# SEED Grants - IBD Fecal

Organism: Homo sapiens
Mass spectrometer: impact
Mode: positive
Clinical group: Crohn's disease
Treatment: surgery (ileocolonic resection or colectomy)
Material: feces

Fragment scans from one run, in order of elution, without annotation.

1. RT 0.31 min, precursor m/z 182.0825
mz = [91.056, 92.059, 95.051, 103.057, 107.050, 109.066, 118.066, 119.050, 120.053, 123.045, 136.077, 137.080, 147.046]
intensity = [1.00, 0.09, 0.45, 0.04, 0.20, 0.05, 0.09, 0.77, 0.05, 0.56, 0.85, 0.09, 0.09]

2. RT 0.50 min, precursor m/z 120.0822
mz = [77.041, 91.055, 92.059, 93.070, 95.051, 102.046, 103.056, 104.058, 105.046, 118.066, 120.082]
intensity = [0.07, 0.34, 0.06, 0.04, 0.08, 0.13, 1.00, 0.11, 0.14, 0.06, 0.12]

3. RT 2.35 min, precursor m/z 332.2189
mz = [72.082, 74.064, 86.097, 101.073, 128.109, 129.104, 155.120, 157.099, 173.130, 174.131, 188.072, 201.121, 231.170]
intensity = [0.10, 0.04, 0.09, 0.06, 0.31, 0.12, 0.07, 0.04, 1.00, 0.05, 0.06, 0.05, 0.05]

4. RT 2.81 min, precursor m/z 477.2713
mz = [72.084, 116.072, 136.078, 137.079, 159.082, 166.088, 171.150, 172.153, 199.145, 235.153, 279.137, 280.141]
intensity = [0.06, 0.44, 1.00, 0.13, 0.05, 0.06, 0.62, 0.07, 0.58, 0.06, 0.39, 0.09]

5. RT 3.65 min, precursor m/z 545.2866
mz = [520.766, 542.276, 542.781, 543.281, 545.288]
intensity = [0.05, 0.30, 0.31, 0.09, 1.00]

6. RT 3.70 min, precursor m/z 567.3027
mz = [133.087, 155.075, 277.102, 349.189, 393.210, 542.786, 564.289, 564.793, 565.293, 567.298]
intensity = [0.03, 0.03, 0.02, 0.03, 0.03, 0.03, 0.23, 0.24, 0.08, 1.00]

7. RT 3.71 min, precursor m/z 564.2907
mz = [133.088, 393.205, 437.243, 542.273, 564.290]
intensity = [0.12, 0.09, 0.07, 0.08, 1.00]

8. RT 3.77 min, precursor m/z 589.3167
mz = [133.088, 393.212, 558.016, 565.295, 586.049, 586.304, 586.803, 587.307, 587.806, 589.311]
intensity = [0.07, 0.04, 0.09, 0.03, 0.04, 0.26, 0.24, 0.12, 0.04, 1.00]

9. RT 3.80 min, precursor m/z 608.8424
mz = [89.061, 133.086, 349.179, 437.243, 481.259]
intensity = [0.74, 1.00, 0.91, 0.92, 0.97]

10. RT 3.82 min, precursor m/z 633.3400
mz = [89.063, 133.088, 175.093, 349.184, 437.235, 608.302, 630.330, 630.831, 631.332, 631.831, 633.338]
intensity = [0.03, 0.06, 0.02, 0.02, 0.01, 0.02, 0.25, 0.20, 0.08, 0.02, 1.00]

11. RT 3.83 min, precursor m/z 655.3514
mz = [133.088, 525.281, 622.035, 652.342, 652.845, 653.349, 655.351]
intensity = [0.09, 0.05, 0.04, 0.35, 0.20, 0.10, 1.00]

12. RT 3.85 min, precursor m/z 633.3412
mz = [89.061, 131.074, 133.088, 134.092, 155.068, 157.089, 177.111, 630.333, 630.832, 631.335, 633.337]
intensity = [0.11, 0.04, 0.12, 0.04, 0.05, 0.04, 0.06, 0.21, 0.18, 0.07, 1.00]

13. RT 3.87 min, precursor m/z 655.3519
mz = [133.085, 349.185, 393.209, 437.237, 481.264, 652.341, 652.851, 653.345, 653.847, 655.351]
intensity = [0.04, 0.02, 0.02, 0.02, 0.02, 0.23, 0.20, 0.07, 0.02, 1.00]

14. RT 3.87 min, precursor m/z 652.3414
mz = [89.062, 133.088, 349.187, 393.209, 437.234, 652.342]
intensity = [0.20, 0.19, 0.08, 0.10, 0.12, 1.00]

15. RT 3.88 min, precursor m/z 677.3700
mz = [89.060, 133.088, 177.113, 393.212, 481.271, 525.288, 652.347, 674.357, 674.856, 675.363, 675.856, 677.365]
intensity = [0.02, 0.06, 0.04, 0.03, 0.03, 0.03, 0.02, 0.28, 0.25, 0.08, 0.02, 1.00]

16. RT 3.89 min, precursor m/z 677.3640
mz = [89.062, 133.089, 177.114, 349.196, 437.236, 653.338, 674.358, 674.856, 675.355, 675.857, 677.364]
intensity = [0.02, 0.04, 0.03, 0.03, 0.02, 0.02, 0.26, 0.23, 0.08, 0.02, 1.00]

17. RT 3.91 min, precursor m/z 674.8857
mz = [89.061, 133.088, 305.151, 331.174, 349.181, 437.228, 481.267]
intensity = [0.71, 0.85, 0.54, 0.53, 0.59, 0.53, 1.00]

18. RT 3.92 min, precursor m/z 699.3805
mz = [89.062, 133.088, 177.114, 261.134, 437.239, 644.008, 696.369, 696.873, 697.368, 697.879, 699.376]
intensity = [0.04, 0.04, 0.03, 0.02, 0.02, 0.05, 0.30, 0.13, 0.10, 0.05, 1.00]

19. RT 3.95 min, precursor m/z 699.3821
mz = [89.061, 133.090, 137.064, 177.113, 393.221, 437.236, 481.257, 696.371, 696.873, 697.389, 699.376]
intensity = [0.04, 0.08, 0.04, 0.07, 0.03, 0.04, 0.04, 0.18, 0.25, 0.06, 1.00]

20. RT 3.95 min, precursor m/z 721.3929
mz = [89.062, 133.087, 177.111, 393.219, 569.311, 622.028, 718.383, 718.882, 719.385, 719.880, 721.391]
intensity = [0.04, 0.04, 0.04, 0.04, 0.05, 0.04, 0.16, 0.17, 0.08, 0.06, 1.00]

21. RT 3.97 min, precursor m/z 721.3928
mz = [133.085, 155.070, 177.114, 437.232, 622.026, 718.384, 718.881, 719.388, 719.888, 721.392]
intensity = [0.13, 0.05, 0.06, 0.07, 0.07, 0.29, 0.21, 0.10, 0.05, 1.00]

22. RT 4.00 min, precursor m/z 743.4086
mz = [740.395, 740.896, 741.394, 743.403]
intensity = [0.25, 0.22, 0.07, 1.00]

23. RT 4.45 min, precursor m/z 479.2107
mz = [182.101, 210.091, 211.114, 212.117, 224.083, 238.125, 239.128, 268.134, 269.137, 449.195, 450.200, 479.208]
intensity = [0.14, 0.05, 0.27, 0.06, 0.07, 1.00, 0.19, 0.57, 0.16, 0.10, 0.06, 0.12]

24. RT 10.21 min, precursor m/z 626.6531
mz = [190.904, 477.989, 478.993, 540.007, 541.008, 559.023, 622.027, 623.033, 624.034, 625.037]
intensity = [0.08, 0.06, 0.05, 0.05, 0.15, 0.06, 0.07, 1.00, 0.77, 0.10]

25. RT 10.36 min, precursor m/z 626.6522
mz = [190.904, 477.000, 477.997, 478.988, 540.003, 541.009, 542.013, 559.018, 560.021, 622.037, 623.033, 624.033, 625.035]
intensity = [0.05, 0.07, 0.05, 0.05, 0.05, 0.14, 0.04, 0.07, 0.04, 0.05, 1.00, 0.76, 0.07]

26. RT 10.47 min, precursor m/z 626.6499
mz = [190.903, 476.996, 478.995, 541.013, 542.005, 559.012, 623.033, 624.036, 625.048]
intensity = [0.06, 0.05, 0.05, 0.14, 0.05, 0.04, 1.00, 0.69, 0.06]

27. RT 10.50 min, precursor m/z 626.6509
mz = [190.905, 456.986, 477.992, 478.996, 541.009, 542.008, 559.017, 622.029, 623.031, 624.034, 625.034]
intensity = [0.04, 0.05, 0.05, 0.06, 0.11, 0.06, 0.06, 0.05, 1.00, 0.69, 0.10]

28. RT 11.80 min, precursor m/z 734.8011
mz = [90.979, 158.965, 226.953, 294.944, 362.928]
intensity = [0.04, 0.29, 1.00, 0.12, 0.06]

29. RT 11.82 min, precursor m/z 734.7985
mz = [90.980, 158.966, 226.952, 292.963, 294.937, 362.928]
intensity = [0.06, 0.39, 1.00, 0.05, 0.20, 0.10]
